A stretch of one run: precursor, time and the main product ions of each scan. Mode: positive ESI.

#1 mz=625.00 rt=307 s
Ion m/z	INTENSITY (%)
611.325	28
598.349	27
597.346	100
563.378	35
548.363	16
547.862	23
421.111	40
418.331	16
405.245	15
365.194	21
344.222	17
229.048	44
207.066	36
149.024	40

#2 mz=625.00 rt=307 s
Ion m/z	INTENSITY (%)
611.325	21
598.350	27
597.346	100
563.378	25
547.862	14
545.322	12
426.264	11
421.111	19
405.245	11
365.194	14
344.221	14
229.048	23
207.066	19
149.024	27

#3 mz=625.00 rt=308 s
Ion m/z	INTENSITY (%)
611.325	22
598.349	26
597.346	100
563.378	24
547.863	12
545.322	18
426.264	17
421.111	13
365.193	12
344.222	13
229.048	16
207.066	15
149.024	27
121.029	10

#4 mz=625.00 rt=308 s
Ion m/z	INTENSITY (%)
619.385	19
611.325	33
598.350	27
597.346	100
563.378	29
547.862	14
545.323	32
426.264	26
421.111	16
365.193	17
229.048	19
207.066	19
149.024	37
121.029	16

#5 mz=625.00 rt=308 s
Ion m/z	INTENSITY (%)
619.385	53
611.325	50
598.351	27
597.347	100
563.378	44
545.322	63
456.200	34
428.231	34
427.267	28
426.264	52
365.194	30
229.048	25
207.066	25
149.024	52

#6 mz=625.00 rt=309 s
Ion m/z	INTENSITY (%)
620.388	36
619.386	100
611.325	58
601.373	34
597.348	96
563.378	46
545.323	90
456.199	73
428.231	52
427.268	41
426.264	72
365.194	46
311.183	34
149.024	49

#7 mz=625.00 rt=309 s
Ion m/z	INTENSITY (%)
620.388	27
619.385	73
611.325	47
597.346	100
563.376	34
545.322	73
456.199	80
428.231	32
427.267	31
426.263	57
419.225	27
365.194	48
311.183	35
149.023	27

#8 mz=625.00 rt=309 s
Ion m/z	INTENSITY (%)
619.383	33
611.325	35
598.349	26
597.346	100
563.376	27
546.325	14
545.322	44
456.199	51
427.267	17
426.264	35
419.225	21
405.245	17
365.194	45
311.183	24

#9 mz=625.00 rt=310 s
Ion m/z	INTENSITY (%)
619.385	12
611.326	27
598.350	25
597.346	100
563.377	18
545.323	23
456.200	23
427.266	10
426.264	17
419.225	15
405.244	11
365.194	36
311.184	13
226.160	15

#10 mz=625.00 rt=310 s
Ion m/z	INTENSITY (%)
611.325	25
598.350	27
597.346	100
563.377	9
545.322	11
456.199	8
427.268	8
426.264	9
419.226	13
405.245	9
365.194	25
331.192	8
226.159	14
201.048	8

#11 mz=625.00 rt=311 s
Ion m/z	INTENSITY (%)
612.329	7
611.325	31
598.350	27
597.346	100
545.323	8
427.266	8
419.224	12
405.245	8
365.194	17
331.192	16
279.094	7
238.160	7
226.160	19
210.129	8

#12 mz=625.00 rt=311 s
Ion m/z	INTENSITY (%)
612.329	11
611.326	45
598.351	27
597.347	100
573.379	12
468.201	14
426.192	11
425.217	12
419.225	15
402.192	14
365.195	16
331.192	33
238.160	13
226.160	28

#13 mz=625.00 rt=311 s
Ion m/z	INTENSITY (%)
611.325	69
604.404	26
598.350	26
597.347	100
515.211	24
468.200	38
426.191	26
419.225	29
402.191	24
374.233	29
331.192	67
238.160	32
226.160	67
136.040	22

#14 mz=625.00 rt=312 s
Ion m/z	INTENSITY (%)
611.325	60
604.403	37
597.346	51
515.211	68
468.200	64
419.225	33
387.182	25
374.233	100
331.192	63
279.095	26
238.159	37
226.160	89
136.040	34
105.034	37

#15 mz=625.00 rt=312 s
Ion m/z	INTENSITY (%)
611.324	19
604.904	16
604.403	26
515.211	70
468.200	37
387.180	19
375.235	23
374.233	100
331.196	26
238.160	26
226.160	61
136.040	26
108.045	16
105.034	30

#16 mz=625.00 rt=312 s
Ion m/z	INTENSITY (%)
604.907	21
604.403	31
516.214	21
515.210	95
468.200	25
453.211	16
387.178	16
375.236	23
374.233	100
331.202	15
238.160	23
226.160	51
136.040	23
105.034	26

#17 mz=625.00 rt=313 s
Ion m/z	INTENSITY (%)
604.906	18
604.404	26
563.378	12
516.214	21
515.210	100
453.210	16
375.235	13
374.233	55
331.206	11
238.160	17
226.160	36
136.040	12
114.092	10
105.034	15

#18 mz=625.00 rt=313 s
Ion m/z	INTENSITY (%)
605.406	10
604.905	21
604.404	31
563.377	15
516.213	22
515.210	100
453.210	17
379.209	10
374.233	29
331.210	17
279.095	11
238.160	16
226.159	36
114.092	10

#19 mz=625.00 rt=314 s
Ion m/z	INTENSITY (%)
605.407	16
604.906	35
604.404	52
563.378	22
516.214	22
515.211	100
453.211	16
450.245	19
379.208	15
374.233	17
331.209	27
238.160	19
226.160	45
114.092	16

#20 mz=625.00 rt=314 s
Ion m/z	INTENSITY (%)
605.408	27
604.907	69
604.405	100
563.378	41
515.212	88
450.245	54
379.210	24
331.209	44
279.094	24
238.160	26
226.160	62
201.048	25
114.091	24
84.960	23

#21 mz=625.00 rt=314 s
Ion m/z	INTENSITY (%)
605.406	23
604.907	65
604.404	100
563.379	44
515.212	29
450.746	31
450.246	76
449.269	26
331.209	41
279.094	25
238.159	22
226.160	47
201.049	26
114.092	22

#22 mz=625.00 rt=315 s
Ion m/z	INTENSITY (%)
619.390	26
605.406	28
604.906	69
604.403	100
563.377	46
450.744	36
450.244	90
449.269	35
331.209	52
307.152	22
226.160	48
201.049	22
133.087	23
84.960	22

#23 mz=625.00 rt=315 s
Ion m/z	INTENSITY (%)
619.390	34
605.406	26
604.906	68
604.404	100
563.378	35
450.746	27
450.245	64
449.271	37
336.253	39
331.209	83
318.244	41
226.159	48
184.074	28
114.092	26

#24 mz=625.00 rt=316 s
Ion m/z	INTENSITY (%)
619.390	23
604.905	49
604.404	79
450.244	27
449.271	29
336.254	49
331.209	100
318.243	50
300.233	28
289.217	24
279.094	22
238.160	22
226.159	46
224.145	23

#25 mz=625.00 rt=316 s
Ion m/z	INTENSITY (%)
604.906	36
604.405	61
449.272	22
372.217	30
336.254	40
331.210	100
318.243	38
300.233	21
238.160	19
226.160	40
224.144	23
207.067	19
201.049	18
84.960	17

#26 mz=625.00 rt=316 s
Ion m/z	INTENSITY (%)
604.906	29
604.404	46
449.271	19
421.112	19
372.218	62
336.255	19
331.210	100
318.243	19
308.223	21
238.161	19
229.048	21
226.160	32
224.144	22
207.066	18

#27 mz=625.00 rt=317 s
Ion m/z	INTENSITY (%)
604.907	22
604.404	33
449.272	18
421.112	18
373.221	21
372.218	88
331.210	100
308.223	26
290.213	19
238.160	22
229.048	22
226.160	30
224.144	19
207.066	20

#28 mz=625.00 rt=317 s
Ion m/z	INTENSITY (%)
604.906	15
604.403	22
449.272	16
421.113	15
373.220	17
372.218	75
345.202	19
332.213	15
331.210	100
308.223	19
238.160	23
229.048	18
226.160	28
207.067	17

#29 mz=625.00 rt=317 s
Ion m/z	INTENSITY (%)
604.404	13
463.251	14
449.271	13
421.111	13
372.217	39
345.201	16
332.213	15
331.209	100
279.093	11
238.159	28
229.047	14
226.159	28
207.066	14
84.960	11

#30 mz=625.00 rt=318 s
Ion m/z	INTENSITY (%)
463.251	12
449.272	12
421.112	9
372.217	15
345.200	11
332.213	14
331.209	100
317.175	10
238.159	27
229.048	11
226.160	28
210.128	9
207.066	11
201.049	10

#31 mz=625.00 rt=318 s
Ion m/z	INTENSITY (%)
563.377	9
463.251	12
449.271	10
418.305	9
332.213	15
331.210	100
317.176	11
279.093	9
238.160	28
226.160	28
211.135	9
210.128	10
207.066	10
201.049	10

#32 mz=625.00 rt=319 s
Ion m/z	INTENSITY (%)
563.378	14
479.152	11
468.200	10
463.251	13
449.271	11
418.307	13
332.213	17
331.210	100
238.159	30
226.159	28
207.067	10
201.048	10
114.092	11
84.960	10

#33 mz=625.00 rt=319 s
Ion m/z	INTENSITY (%)
563.378	17
479.153	14
468.200	13
463.252	12
449.271	12
418.306	13
332.213	15
331.210	100
279.094	11
238.159	34
230.191	12
226.159	31
201.048	11
114.092	11

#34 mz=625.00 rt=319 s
Ion m/z	INTENSITY (%)
563.378	17
479.152	13
472.256	14
463.251	12
449.270	11
418.317	14
332.213	15
331.210	100
238.160	29
236.061	11
230.192	12
226.159	39
198.114	11
114.092	11

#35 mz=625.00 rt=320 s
Ion m/z	INTENSITY (%)
563.378	18
472.256	24
463.251	12
449.270	11
332.212	16
331.209	100
238.160	21
236.060	13
230.191	11
226.159	44
198.113	13
173.059	11
125.024	14
114.092	12

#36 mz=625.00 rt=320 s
Ion m/z	INTENSITY (%)
563.378	15
472.759	17
472.256	42
469.243	14
332.213	16
331.209	100
238.159	19
236.060	18
226.160	47
198.113	18
173.060	23
127.055	25
125.024	18
115.055	23

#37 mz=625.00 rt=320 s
Ion m/z	INTENSITY (%)
472.257	57
331.209	100
318.243	40
300.233	30
238.159	24
236.060	28
226.159	46
198.113	26
173.060	48
127.054	84
125.024	27
117.070	24
115.054	62
91.055	30

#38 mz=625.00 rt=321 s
Ion m/z	INTENSITY (%)
472.256	27
331.208	51
318.243	46
300.233	35
289.217	29
236.060	21
226.160	23
198.114	20
173.060	54
127.055	100
125.024	23
117.070	28
115.055	71
91.055	25

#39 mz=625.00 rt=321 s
Ion m/z	INTENSITY (%)
448.306	16
331.208	27
318.243	35
300.233	27
289.217	21
236.060	17
198.113	15
173.060	52
128.060	16
127.054	100
125.024	16
117.070	27
115.054	72
91.054	23

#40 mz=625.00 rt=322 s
Ion m/z	INTENSITY (%)
448.306	16
331.208	17
318.243	16
300.233	12
238.160	14
236.060	13
173.060	49
128.059	16
127.055	100
125.024	14
117.070	25
115.055	69
112.113	13
91.054	21

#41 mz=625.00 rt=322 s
Ion m/z	INTENSITY (%)
373.199	18
367.153	13
238.160	12
226.160	11
173.060	48
145.065	11
131.049	11
128.059	14
127.055	100
125.024	11
117.070	24
116.060	11
115.055	70
91.055	20

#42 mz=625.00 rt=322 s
Ion m/z	INTENSITY (%)
448.130	11
373.199	34
367.152	17
236.060	12
226.160	13
173.060	44
145.065	11
128.059	14
127.055	100
125.024	11
117.070	25
116.060	12
115.055	70
91.055	19

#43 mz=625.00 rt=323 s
Ion m/z	INTENSITY (%)
448.129	14
374.203	14
373.199	63
367.152	26
236.060	14
226.160	17
198.113	13
173.060	45
128.059	13
127.055	100
125.024	15
117.070	24
115.055	70
91.055	20

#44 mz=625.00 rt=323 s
Ion m/z	INTENSITY (%)
448.130	19
374.203	21
373.199	100
367.152	39
236.060	20
226.159	16
198.113	17
173.060	40
153.092	15
127.055	83
125.024	20
117.070	21
115.055	58
91.055	18

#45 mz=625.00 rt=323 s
Ion m/z	INTENSITY (%)
448.129	16
374.203	21
373.199	100
367.152	37
345.172	13
236.060	18
226.160	11
198.113	15
173.060	22
153.091	13
142.050	13
127.054	43
125.024	18
115.055	31

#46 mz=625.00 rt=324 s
Ion m/z	INTENSITY (%)
448.130	18
392.067	12
374.203	21
373.199	100
367.153	35
236.060	22
198.113	19
173.060	15
153.091	16
142.050	14
127.054	26
125.024	21
115.055	20
97.029	12

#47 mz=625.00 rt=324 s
Ion m/z	INTENSITY (%)
448.130	33
392.067	22
373.199	100
367.152	29
301.145	22
236.060	47
198.113	38
153.091	32
142.050	30
139.040	19
127.054	21
125.024	43
115.054	20
97.029	25

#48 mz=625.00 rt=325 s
Ion m/z	INTENSITY (%)
448.129	59
392.067	42
373.199	100
301.145	39
236.060	94
198.114	84
179.998	40
153.092	71
142.051	62
139.040	41
125.024	84
111.081	34
97.029	52
91.055	34

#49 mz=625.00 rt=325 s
Ion m/z	INTENSITY (%)
494.270	65
448.130	63
392.067	44
373.199	49
262.163	61
236.060	100
230.191	52
226.159	54
198.114	94
179.998	50
153.091	76
142.050	65
125.024	98
97.029	58

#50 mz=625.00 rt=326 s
Ion m/z	INTENSITY (%)
604.897	45
494.771	43
494.271	100
448.130	46
262.163	58
238.160	54
236.060	81
230.191	57
226.160	61
198.114	75
153.091	60
142.050	55
125.024	78
97.029	47

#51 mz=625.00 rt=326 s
Ion m/z	INTENSITY (%)
605.396	35
604.896	47
494.770	41
494.270	100
262.163	39
238.160	59
236.060	59
230.190	54
226.159	49
198.114	58
153.091	48
142.050	42
125.023	57
97.029	34

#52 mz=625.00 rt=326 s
Ion m/z	INTENSITY (%)
605.397	58
604.897	80
494.270	95
404.243	55
333.077	49
247.218	59
240.175	57
238.160	100
236.060	70
230.191	87
226.160	63
198.114	74
153.092	59
125.024	70

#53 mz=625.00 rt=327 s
Ion m/z	INTENSITY (%)
605.398	59
604.897	89
434.326	61
404.243	60
247.217	68
240.175	100
238.160	100
236.061	59
230.191	82
223.136	56
222.128	57
198.113	59
125.023	54
112.112	63

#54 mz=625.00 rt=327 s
Ion m/z	INTENSITY (%)
605.399	52
604.896	66
434.328	60
247.217	46
240.175	100
238.159	69
236.060	36
230.191	55
226.159	36
223.135	37
222.129	44
198.113	35
125.024	39
112.113	51

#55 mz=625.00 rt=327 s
Ion m/z	INTENSITY (%)
605.397	52
604.896	75
434.327	59
292.228	42
240.175	100
238.160	64
236.060	37
230.191	48
228.174	35
226.160	39
173.061	52
127.054	39
115.055	37
112.112	45

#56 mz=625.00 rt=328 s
Ion m/z	INTENSITY (%)
605.397	57
604.896	83
434.327	43
375.234	41
292.228	39
240.175	100
238.160	77
230.191	50
228.174	40
226.159	47
173.060	95
127.054	74
115.054	61
112.112	40

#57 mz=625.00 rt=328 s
Ion m/z	INTENSITY (%)
605.397	36
604.897	50
375.235	30
242.191	23
240.175	56
238.159	51
230.191	34
228.173	30
226.159	39
173.060	100
127.054	79
117.069	29
115.054	57
91.055	35

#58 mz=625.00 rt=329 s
Ion m/z	INTENSITY (%)
605.399	20
604.896	27
564.362	18
375.235	18
240.175	29
238.160	30
230.191	23
226.160	28
173.060	100
145.065	18
127.055	81
117.070	27
115.055	53
91.055	28

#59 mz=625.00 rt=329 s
Ion m/z	INTENSITY (%)
604.895	16
564.362	18
240.175	14
238.159	17
230.191	17
226.159	21
173.060	100
145.064	18
131.050	14
128.060	15
127.054	82
117.070	28
115.054	53
91.054	25

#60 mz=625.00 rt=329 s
Ion m/z	INTENSITY (%)
605.401	13
564.362	12
302.212	12
238.159	13
230.190	17
226.160	17
173.060	100
145.065	17
131.049	12
128.060	14
127.055	81
117.070	29
115.054	52
91.055	27

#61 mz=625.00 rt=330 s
Ion m/z	INTENSITY (%)
605.403	15
391.167	13
302.212	16
242.190	13
238.159	14
230.190	19
226.159	18
173.060	100
145.066	20
128.060	15
127.054	79
117.070	27
115.055	55
91.055	29

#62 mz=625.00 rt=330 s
Ion m/z	INTENSITY (%)
605.403	19
516.283	23
391.167	24
300.196	18
238.159	20
230.191	26
226.159	25
173.060	100
145.065	21
128.061	17
127.055	78
117.070	28
115.055	56
91.055	34

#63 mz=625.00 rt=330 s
Ion m/z	INTENSITY (%)
516.785	27
516.283	56
445.233	25
391.167	29
300.196	28
238.160	26
230.191	33
226.159	37
173.060	100
145.065	25
127.054	76
117.070	29
115.055	61
91.054	35

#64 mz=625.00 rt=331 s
Ion m/z	INTENSITY (%)
516.784	41
516.282	87
479.153	32
287.090	28
238.160	27
230.191	35
226.160	39
203.107	30
173.060	100
145.065	31
127.055	96
117.070	33
115.054	75
91.055	39

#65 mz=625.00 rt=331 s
Ion m/z	INTENSITY (%)
516.785	33
516.283	69
479.153	35
242.191	23
230.191	32
226.160	28
203.107	22
173.060	85
145.065	26
128.061	26
127.054	100
117.070	36
115.055	84
91.055	36

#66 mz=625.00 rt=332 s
Ion m/z	INTENSITY (%)
516.785	15
516.283	30
479.153	28
373.188	16
242.191	16
230.191	23
226.160	16
173.060	71
145.065	18
128.061	22
127.055	100
117.070	30
115.055	72
91.055	28

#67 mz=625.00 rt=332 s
Ion m/z	INTENSITY (%)
592.271	19
554.420	18
479.153	32
431.226	18
242.191	18
230.191	23
173.060	76
145.065	20
128.061	22
127.055	100
117.070	30
115.055	78
114.092	17
91.055	32

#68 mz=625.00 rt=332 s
Ion m/z	INTENSITY (%)
603.389	28
592.269	27
564.363	29
554.422	22
479.153	33
431.225	22
242.192	21
230.191	28
173.060	87
128.060	22
127.054	100
117.070	31
115.055	72
91.054	28

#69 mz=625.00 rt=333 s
Ion m/z	INTENSITY (%)
604.394	31
603.390	81
585.380	35
564.363	50
479.154	32
431.227	28
242.191	30
230.191	39
173.060	97
127.055	100
117.070	32
115.055	73
114.092	27
91.055	29

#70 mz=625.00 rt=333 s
Ion m/z	INTENSITY (%)
604.394	37
603.390	100
585.379	41
564.362	46
479.153	21
242.191	24
230.191	30
228.175	26
226.159	24
173.060	71
127.055	60
115.055	46
114.092	21
91.055	21

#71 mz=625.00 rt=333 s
Ion m/z	INTENSITY (%)
604.394	39
603.389	100
585.379	44
564.363	45
479.155	25
389.209	23
242.191	28
230.191	29
228.174	27
226.159	29
173.061	67
127.054	50
115.054	38
114.092	24

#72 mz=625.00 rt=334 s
Ion m/z	INTENSITY (%)
604.393	37
603.390	100
585.380	47
564.363	59
479.153	38
431.225	34
252.175	33
242.191	37
230.191	40
228.174	33
226.160	43
173.060	82
127.054	39
115.054	41

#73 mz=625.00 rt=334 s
Ion m/z	INTENSITY (%)
603.389	80
564.362	68
479.153	74
431.225	81
316.192	79
252.175	55
238.159	58
230.191	61
228.173	61
226.159	60
201.048	53
173.060	100
115.055	54
114.092	54

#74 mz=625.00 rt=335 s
Ion m/z	INTENSITY (%)
531.389	53
479.154	69
431.226	100
419.261	52
316.192	92
279.095	56
242.191	58
240.176	82
238.160	61
230.191	56
228.175	85
173.060	82
114.092	55
84.960	53

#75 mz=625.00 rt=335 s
Ion m/z	INTENSITY (%)
538.296	74
479.152	52
431.225	69
419.260	42
398.219	45
316.192	69
242.191	42
240.175	100
238.160	58
228.175	80
173.060	59
127.055	43
115.055	47
114.092	42

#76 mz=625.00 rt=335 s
Ion m/z	INTENSITY (%)
538.798	40
538.297	84
479.152	28
431.226	34
328.191	52
316.191	28
240.175	100
238.160	41
228.174	53
173.060	46
127.055	58
115.054	53
114.092	28
84.960	26

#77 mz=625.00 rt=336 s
Ion m/z	INTENSITY (%)
538.798	39
538.296	82
479.152	27
419.260	22
329.193	23
328.191	100
240.175	99
238.159	38
228.174	40
173.060	47
127.055	85
117.070	24
115.055	68
91.055	29

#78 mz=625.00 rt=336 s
Ion m/z	INTENSITY (%)
538.798	18
538.296	39
479.153	20
421.232	15
329.193	25
328.191	100
240.175	69
238.159	36
228.174	18
173.060	40
127.055	91
117.070	21
115.055	64
91.055	22

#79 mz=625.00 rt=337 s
Ion m/z	INTENSITY (%)
538.295	19
479.153	27
421.232	17
329.192	23
328.191	96
265.108	14
240.175	58
238.160	39
173.060	40
128.060	17
127.054	100
117.070	25
115.055	71
91.054	21

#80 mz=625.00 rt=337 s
Ion m/z	INTENSITY (%)
479.152	32
421.232	14
329.191	17
328.191	68
265.107	19
240.175	49
238.160	38
207.066	12
173.060	39
128.060	16
127.055	100
117.070	24
115.055	72
91.054	21

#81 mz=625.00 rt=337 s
Ion m/z	INTENSITY (%)
479.153	46
419.260	13
328.191	50
265.108	27
240.175	44
238.159	33
207.066	17
173.060	43
131.050	13
128.060	17
127.054	100
117.070	24
115.055	74
91.055	22

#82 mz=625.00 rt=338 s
Ion m/z	INTENSITY (%)
479.153	67
419.260	18
328.192	35
265.107	41
242.191	17
240.175	54
238.160	32
207.066	24
173.060	44
128.060	18
127.055	100
117.070	26
115.055	73
91.055	27

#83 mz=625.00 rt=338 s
Ion m/z	INTENSITY (%)
479.153	93
419.260	34
328.191	28
265.107	53
244.206	26
240.175	78
238.160	33
207.065	33
173.060	56
127.055	100
117.070	28
115.054	81
114.092	30
91.054	32

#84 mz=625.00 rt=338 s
Ion m/z	INTENSITY (%)
597.253	88
564.363	48
479.153	93
419.260	45
347.095	39
338.211	38
265.107	64
244.206	38
242.191	39
240.175	100
173.060	64
127.054	74
115.054	66
114.092	41

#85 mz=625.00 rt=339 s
Ion m/z	INTENSITY (%)
598.257	28
597.253	100
564.363	38
479.153	55
419.261	31
347.095	43
338.212	49
265.107	41
244.207	24
240.176	61
208.113	27
173.060	31
127.054	24
115.055	29

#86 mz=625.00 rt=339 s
Ion m/z	INTENSITY (%)
598.255	29
597.252	100
564.362	25
479.153	47
419.261	19
373.199	23
357.204	18
347.095	40
338.212	48
265.107	35
240.175	42
222.128	26
208.112	37
173.059	17

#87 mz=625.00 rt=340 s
Ion m/z	INTENSITY (%)
598.256	28
597.253	100
564.364	26
560.310	23
479.153	67
373.199	46
368.200	27
357.204	29
347.095	41
338.212	49
265.107	50
240.175	52
222.128	63
208.112	73

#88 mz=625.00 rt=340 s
Ion m/z	INTENSITY (%)
597.253	66
560.309	40
535.249	28
479.153	92
410.270	36
373.199	66
368.201	30
357.204	32
338.212	36
265.107	60
240.175	52
222.128	89
208.112	100
207.066	28

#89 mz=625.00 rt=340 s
Ion m/z	INTENSITY (%)
597.252	27
560.810	28
560.309	58
535.248	39
480.154	28
479.153	99
410.270	47
373.199	71
357.204	29
265.107	61
240.175	39
222.128	88
208.112	100
207.066	30

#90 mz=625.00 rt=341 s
Ion m/z	INTENSITY (%)
560.810	26
560.308	54
535.250	36
480.152	28
479.153	100
475.251	29
420.233	24
410.270	46
373.199	60
265.107	64
240.175	35
222.128	75
208.112	86
207.066	30

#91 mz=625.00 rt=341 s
Ion m/z	INTENSITY (%)
560.310	37
480.153	29
479.153	100
475.253	34
469.112	37
410.270	36
373.200	42
265.108	66
252.175	30
240.176	38
228.174	25
222.128	50
208.112	62
207.066	30

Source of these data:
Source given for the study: cover crops
Preparation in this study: Root exudates from hydroponic cultures; Acquity UPLC (T3 column) with Xevo G2-XS Q-TOF, positive mode, DIA acquisition.
Material: root exudate
Setting: hydroponic
Method: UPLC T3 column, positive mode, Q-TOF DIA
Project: CoverCrop RootExudates LCMS/MS DIA
Keywords: cover crops, root exudates
